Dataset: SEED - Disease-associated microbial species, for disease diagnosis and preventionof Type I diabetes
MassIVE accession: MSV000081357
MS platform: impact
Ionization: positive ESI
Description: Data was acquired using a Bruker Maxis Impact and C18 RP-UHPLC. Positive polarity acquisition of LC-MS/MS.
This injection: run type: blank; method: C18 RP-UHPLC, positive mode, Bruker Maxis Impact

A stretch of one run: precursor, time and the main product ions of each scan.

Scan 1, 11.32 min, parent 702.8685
90.978 8; 158.966 23; 226.953 100; 227.956 5; 265.967 4; 294.941 6; 362.929 17; 365.135 7; 430.916 5; 667.462 27; 667.799 31; 668.127 22; 668.461 10; 668.796 6; 677.135 6; 686.133 3; 700.798 3

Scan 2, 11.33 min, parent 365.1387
90.978 100; 129.988 3; 158.964 56; 226.954 30; 243.099 4; 363.213 3; 365.139 82

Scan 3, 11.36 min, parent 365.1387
90.978 95; 129.987 4; 158.965 46; 226.953 16; 243.097 4; 365.139 100

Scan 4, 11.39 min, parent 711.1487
366.140 3; 667.462 99; 667.797 100; 668.130 57; 668.466 23; 668.799 7; 686.138 23; 686.473 32; 686.808 58; 687.143 57; 687.477 33; 687.811 12; 688.139 5; 707.493 5; 708.507 4; 711.150 26

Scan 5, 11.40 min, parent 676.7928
117.092 5; 129.989 6; 158.964 9; 226.954 18; 265.965 13; 337.107 19; 365.138 42; 366.142 8; 389.252 5; 409.770 5; 438.294 6; 447.296 9; 505.335 5; 621.430 7; 661.461 5; 673.125 5; 673.452 8; 676.793 100

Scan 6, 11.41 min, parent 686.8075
667.461 100; 667.796 94; 668.130 53; 668.464 20; 668.801 7; 686.808 77

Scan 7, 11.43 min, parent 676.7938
117.092 6; 129.989 9; 158.965 7; 197.978 5; 226.953 19; 265.963 18; 337.106 24; 365.139 51; 366.142 10; 389.253 7; 409.274 8; 447.298 7; 467.313 7; 496.332 5; 505.333 5; 563.381 6; 621.422 8; 676.793 100

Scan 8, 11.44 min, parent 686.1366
667.460 97; 667.796 100; 668.130 47; 668.465 17; 668.800 4; 686.136 74

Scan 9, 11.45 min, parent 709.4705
365.137 9; 366.142 3; 667.459 34; 667.794 34; 668.128 17; 668.462 9; 686.135 28; 686.472 25; 686.808 89; 687.142 100; 687.478 63; 687.810 28; 688.148 14; 688.481 4; 707.495 8

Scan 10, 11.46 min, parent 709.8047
365.138 7; 667.458 19; 667.794 18; 668.130 10; 668.463 5; 686.138 21; 686.472 21; 686.807 92; 687.143 100; 687.478 64; 687.812 33; 688.148 12; 688.477 4; 707.493 7

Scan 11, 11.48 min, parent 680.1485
337.107 30; 338.109 7; 365.138 67; 366.140 14; 380.249 9; 389.250 7; 408.263 6; 409.268 13; 438.290 9; 447.294 9; 467.316 8; 496.337 7; 505.333 7; 676.793 64; 677.127 100; 677.461 56; 677.797 26; 678.127 13

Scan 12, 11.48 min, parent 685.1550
226.953 5; 409.267 6; 409.769 5; 438.291 6; 447.295 6; 467.815 5; 496.333 4; 505.339 3; 525.355 3; 621.424 3; 667.462 100; 667.794 79; 668.128 28; 668.463 5; 679.463 5; 683.408 4

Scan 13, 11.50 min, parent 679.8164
226.952 7; 337.107 44; 365.139 77; 366.140 20; 380.250 17; 389.253 14; 409.272 19; 438.291 22; 438.796 10; 447.294 11; 467.312 22; 496.331 14; 525.356 9; 676.793 90; 677.127 100; 677.461 95; 677.797 31; 678.129 9

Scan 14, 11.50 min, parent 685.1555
389.253 7; 409.270 11; 438.291 9; 438.795 6; 447.291 8; 467.312 9; 467.818 5; 496.333 10; 505.339 6; 554.375 6; 621.423 8; 667.461 100; 667.795 77; 668.127 24; 668.460 6; 679.468 8; 680.466 6; 683.422 6

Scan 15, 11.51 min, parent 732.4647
158.964 7; 226.952 19; 265.962 4; 667.456 5; 686.139 11; 686.472 9; 686.808 89; 687.143 100; 687.476 54; 687.812 36; 688.146 11; 688.474 6; 711.151 5; 729.489 9; 729.820 9; 730.162 26; 730.500 27; 730.831 17

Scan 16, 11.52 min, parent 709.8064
365.137 4; 686.137 7; 686.473 6; 686.808 92; 687.143 100; 687.477 71; 687.813 36; 688.144 12; 688.483 4; 707.495 3

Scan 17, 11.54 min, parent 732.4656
158.965 8; 226.954 18; 686.139 6; 686.474 4; 686.809 100; 687.144 94; 687.477 71; 687.811 40; 688.146 16; 688.480 4; 711.149 3; 729.489 5; 729.830 7; 730.162 27; 730.497 30; 730.833 20

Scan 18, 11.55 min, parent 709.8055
365.138 3; 686.137 4; 686.469 4; 686.808 92; 687.142 100; 687.477 67; 687.811 31; 688.147 12; 688.479 4

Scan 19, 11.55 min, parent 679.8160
337.107 44; 365.139 100; 366.140 19; 380.248 26; 380.748 18; 389.252 16; 409.270 29; 409.771 17; 438.290 36; 438.793 17; 447.294 23; 467.312 42; 467.815 15; 496.332 25; 676.790 50; 677.127 54; 677.462 31; 677.795 17

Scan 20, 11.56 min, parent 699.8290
90.978 8; 158.965 24; 226.953 100; 294.938 6; 362.927 18; 430.917 6; 438.288 6; 438.792 6; 447.295 9; 505.339 10; 563.374 6; 621.424 10; 679.466 12; 696.144 8; 696.471 12; 696.815 13; 697.145 5; 697.479 5

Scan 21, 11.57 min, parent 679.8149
337.107 51; 365.137 100; 366.143 24; 380.248 26; 389.255 25; 409.270 40; 409.772 20; 438.291 37; 438.792 25; 447.295 23; 467.312 34; 467.814 16; 496.333 33; 505.341 20; 525.354 26; 676.791 24; 677.128 28; 677.465 22

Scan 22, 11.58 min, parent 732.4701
226.952 12; 686.808 93; 687.143 100; 687.478 72; 687.812 28; 688.146 13; 688.482 5; 729.827 4; 730.164 19; 730.496 28; 730.830 18

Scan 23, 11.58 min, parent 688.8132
686.807 86; 687.142 100

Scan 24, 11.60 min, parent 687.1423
686.136 1; 686.469 1; 686.807 92; 687.001 1; 687.142 100; 687.476 66

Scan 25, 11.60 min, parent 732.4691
226.952 8; 686.808 89; 687.143 100; 687.477 68; 687.812 35; 688.146 12; 688.477 3; 706.153 4; 706.495 3; 730.165 26; 730.498 26; 730.831 21

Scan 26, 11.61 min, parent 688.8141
686.807 85; 687.142 100

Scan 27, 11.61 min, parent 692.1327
158.965 4; 216.924 6; 226.953 9; 265.964 4; 667.458 20; 667.797 25; 668.131 11; 668.466 3; 687.149 5; 687.473 11; 687.809 12; 688.146 37; 688.480 100; 688.814 59; 689.148 19; 689.486 6; 692.132 21

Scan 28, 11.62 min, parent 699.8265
90.978 7; 117.093 8; 158.965 18; 226.952 100; 362.927 12; 389.254 11; 409.266 11; 438.287 7; 447.296 17; 467.315 7; 505.341 10; 563.377 7; 621.417 13; 679.467 10; 696.137 13; 696.478 34; 696.809 33; 697.143 14

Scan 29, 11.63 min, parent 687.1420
686.135 1; 686.466 1; 686.807 92; 687.004 1; 687.142 100; 687.476 66

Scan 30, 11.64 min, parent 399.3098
90.978 4; 129.988 24; 379.319 3; 396.460 8; 399.310 100

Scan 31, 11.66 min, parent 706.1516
226.952 6; 686.808 98; 687.142 100; 687.476 61; 687.811 27; 688.146 8; 706.154 13

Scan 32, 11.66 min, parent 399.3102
129.987 12; 396.455 5; 397.456 3; 399.311 100

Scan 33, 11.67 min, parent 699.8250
90.978 8; 158.965 22; 226.952 100; 294.939 8; 362.927 13; 389.251 9; 438.292 9; 447.296 13; 496.333 8; 505.338 8; 563.380 9; 621.421 9; 679.465 12; 696.138 35; 696.475 64; 696.808 56; 697.142 26; 697.477 8

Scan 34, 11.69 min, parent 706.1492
226.952 7; 686.808 100; 687.142 100; 687.476 60; 687.811 26; 688.144 7; 706.154 24

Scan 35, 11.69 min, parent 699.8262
117.092 9; 158.964 25; 226.952 100; 362.928 13; 389.254 9; 409.267 10; 438.290 9; 447.292 13; 467.311 9; 563.381 8; 621.423 9; 679.466 13; 680.465 7; 696.142 41; 696.474 78; 696.808 69; 697.143 32; 697.471 11

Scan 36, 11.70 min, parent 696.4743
117.092 6; 158.965 7; 175.130 6; 218.920 8; 226.952 25; 371.245 6; 389.252 12; 409.270 6; 438.292 11; 447.292 16; 467.313 6; 496.335 8; 505.336 8; 563.377 13; 621.422 15; 679.463 15; 680.468 7; 696.473 100

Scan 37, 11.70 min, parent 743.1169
129.989 5; 158.964 10; 197.977 5; 226.951 25; 265.964 29; 362.924 4; 401.938 3; 686.804 81; 687.142 100; 687.394 3; 687.474 63; 687.811 31; 688.146 16; 688.479 7; 696.137 3; 740.485 4

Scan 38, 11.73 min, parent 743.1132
129.988 9; 158.965 12; 197.976 6; 226.952 38; 265.963 42; 294.942 4; 333.955 4; 401.937 7; 686.808 75; 687.141 100; 687.476 66; 687.812 33; 688.139 10; 696.139 4; 696.480 4; 706.147 5; 740.143 4; 740.495 4

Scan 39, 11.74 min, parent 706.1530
226.953 10; 686.807 99; 687.142 100; 687.477 60; 687.811 25; 688.145 8; 706.154 74

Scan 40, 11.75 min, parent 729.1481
158.964 3; 226.951 7; 265.961 3; 686.807 100; 687.142 87; 687.477 58; 687.810 19; 688.142 8; 705.483 37; 705.819 43; 706.155 88; 706.489 81; 706.825 55; 707.160 26; 707.491 11; 707.836 3; 727.430 3

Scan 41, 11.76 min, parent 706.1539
158.964 3; 226.952 9; 686.808 74; 687.143 80; 687.476 46; 687.811 19; 688.145 5; 706.155 100

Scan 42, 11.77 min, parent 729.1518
226.954 4; 686.807 61; 687.142 58; 687.477 34; 687.813 18; 688.149 4; 705.484 34; 705.816 32; 706.155 100; 706.490 100; 706.825 66; 707.159 32; 707.493 15; 707.827 5

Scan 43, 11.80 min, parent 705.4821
158.964 6; 226.952 26; 365.137 4; 686.806 95; 687.141 100; 687.476 52; 687.809 17; 688.146 5; 705.481 65

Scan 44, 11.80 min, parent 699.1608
90.977 7; 158.965 21; 226.952 91; 362.928 10; 389.249 8; 409.270 11; 430.915 7; 438.289 10; 438.792 7; 447.295 11; 467.310 7; 496.336 9; 525.356 9; 696.138 73; 696.473 100; 696.808 69; 697.141 34; 697.477 12

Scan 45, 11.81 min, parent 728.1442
686.807 13; 687.142 13; 687.474 8; 687.812 4; 705.482 10; 705.818 10; 706.154 81; 706.489 100; 706.823 65; 707.157 26; 707.492 8

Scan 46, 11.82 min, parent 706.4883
158.964 1; 226.952 3; 365.134 1; 686.807 16; 687.142 16; 687.476 9; 687.810 4; 688.141 1; 706.488 100

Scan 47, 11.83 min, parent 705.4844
158.964 9; 226.952 45; 362.928 6; 365.138 7; 430.914 4; 447.295 3; 467.311 4; 686.806 96; 687.141 100; 687.476 55; 687.811 18; 688.143 7; 705.483 92

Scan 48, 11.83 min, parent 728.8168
686.808 9; 687.140 9; 687.475 6; 705.482 9; 705.818 9; 706.154 90; 706.489 100; 706.823 72; 707.158 36; 707.492 12; 707.824 5

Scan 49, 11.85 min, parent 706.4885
226.952 2; 365.135 1; 686.807 7; 687.142 7; 687.476 4; 687.811 2; 688.143 1; 706.489 100

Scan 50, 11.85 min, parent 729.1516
686.806 6; 687.145 7; 687.473 3; 705.483 6; 705.819 7; 706.155 94; 706.488 100; 706.823 63; 707.158 32; 707.493 12; 707.825 4

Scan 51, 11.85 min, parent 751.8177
226.952 5; 686.804 7; 687.140 4; 705.479 4; 705.807 4; 706.156 88; 706.490 100; 706.825 60; 707.156 27; 707.491 8; 707.823 5; 730.176 4; 748.827 4; 749.173 9; 749.450 5; 749.511 26; 749.842 22; 750.179 20

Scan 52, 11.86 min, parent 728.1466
686.804 3; 687.142 3; 705.816 4; 706.154 75; 706.490 100; 706.824 65; 707.159 26; 707.491 10

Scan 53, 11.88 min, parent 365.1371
90.977 100; 158.964 59; 226.952 32; 243.101 4; 365.137 90

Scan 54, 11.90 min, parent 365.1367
90.977 93; 129.985 5; 158.964 73; 226.953 30; 243.101 9; 365.137 100

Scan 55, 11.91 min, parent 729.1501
706.154 87; 706.488 100; 706.823 63; 707.157 32; 707.492 13; 707.824 5

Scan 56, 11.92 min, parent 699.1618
117.091 14; 158.964 23; 226.951 100; 351.225 13; 362.926 13; 380.247 22; 389.251 15; 409.267 33; 438.291 34; 447.294 19; 467.312 33; 467.811 14; 496.332 24; 496.837 14; 505.337 13; 525.348 17; 554.377 13; 696.810 14

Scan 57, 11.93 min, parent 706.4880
226.951 1; 686.805 1; 687.140 1; 706.488 100

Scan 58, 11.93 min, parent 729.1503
706.154 93; 706.488 100; 706.822 67; 707.156 35; 707.493 14; 707.826 5

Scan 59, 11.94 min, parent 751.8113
226.953 4; 706.154 93; 706.488 100; 706.822 64; 707.158 33; 707.490 11; 707.822 3; 725.837 3; 749.510 19; 749.844 19; 750.176 14

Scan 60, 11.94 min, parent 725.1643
706.153 94; 706.489 100; 706.823 62; 707.157 24; 707.492 6; 725.164 6

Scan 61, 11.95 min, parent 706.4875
226.951 1; 706.487 100

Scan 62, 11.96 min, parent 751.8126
226.950 4; 706.153 96; 706.488 100; 706.823 62; 707.154 36; 707.490 11; 707.824 5; 725.499 6; 725.830 4; 749.505 18; 749.845 21; 750.175 12

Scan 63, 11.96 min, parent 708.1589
706.152 83; 706.487 100

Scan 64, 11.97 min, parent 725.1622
706.153 91; 706.488 100; 706.823 62; 707.156 24; 707.490 8; 725.164 8

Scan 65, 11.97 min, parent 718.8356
117.092 12; 158.966 21; 226.953 45; 243.943 14; 389.252 23; 409.264 14; 438.290 22; 447.292 26; 467.309 23; 505.338 14; 525.357 15; 563.378 12; 621.421 21; 715.487 80; 715.818 100; 716.154 75; 716.487 44; 716.822 14

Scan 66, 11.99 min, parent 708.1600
706.152 83; 706.487 100

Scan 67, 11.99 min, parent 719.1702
158.964 19; 226.952 59; 243.941 12; 380.247 14; 389.251 10; 409.266 19; 438.281 13; 447.292 14; 467.315 15; 496.330 11; 563.378 14; 621.425 19; 679.462 28; 715.484 52; 715.819 100; 716.151 80; 716.489 46; 716.815 12

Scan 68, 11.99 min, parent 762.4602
129.986 4; 158.963 6; 216.923 19; 226.950 39; 265.961 4; 294.937 4; 352.897 4; 362.929 4; 420.885 4; 422.885 4; 706.154 98; 706.487 100; 706.823 70; 707.157 32; 707.491 15; 707.822 8

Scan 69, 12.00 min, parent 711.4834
226.950 6; 686.808 7; 687.140 8; 687.474 6; 706.487 5; 706.818 6; 707.158 10; 707.492 36; 707.824 100; 708.158 40; 708.496 17; 711.484 10

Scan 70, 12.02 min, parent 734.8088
90.977 11; 158.966 13; 226.951 85; 265.964 18; 362.926 15; 686.807 9; 706.153 75; 706.488 100; 706.821 56; 707.159 41; 707.487 19; 708.154 9; 708.491 17; 711.145 10; 715.483 17; 715.819 18; 716.149 9; 716.492 8

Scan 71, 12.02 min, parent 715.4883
117.091 12; 226.952 42; 243.937 12; 265.962 10; 331.207 12; 389.253 15; 409.266 12; 409.770 9; 438.295 10; 447.293 14; 467.308 11; 525.357 9; 563.373 11; 621.423 13; 679.464 24; 711.817 11; 712.139 15; 715.485 100

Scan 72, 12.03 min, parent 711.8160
216.925 8; 226.954 16; 265.962 5; 365.135 6; 366.139 7; 686.800 25; 687.141 18; 687.481 18; 687.807 9; 706.816 7; 707.155 11; 707.495 18; 707.828 30; 708.160 100; 708.493 45; 708.826 10; 709.494 5; 711.815 17

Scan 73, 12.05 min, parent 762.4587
158.965 7; 216.923 16; 226.950 44; 352.897 8; 362.924 7; 420.889 6; 706.154 83; 706.488 100; 706.824 64; 707.155 33; 707.486 14; 707.823 8; 715.818 4; 759.188 3; 759.474 3

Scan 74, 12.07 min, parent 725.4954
706.153 95; 706.488 100; 706.822 62; 707.156 25; 707.491 9; 725.498 22
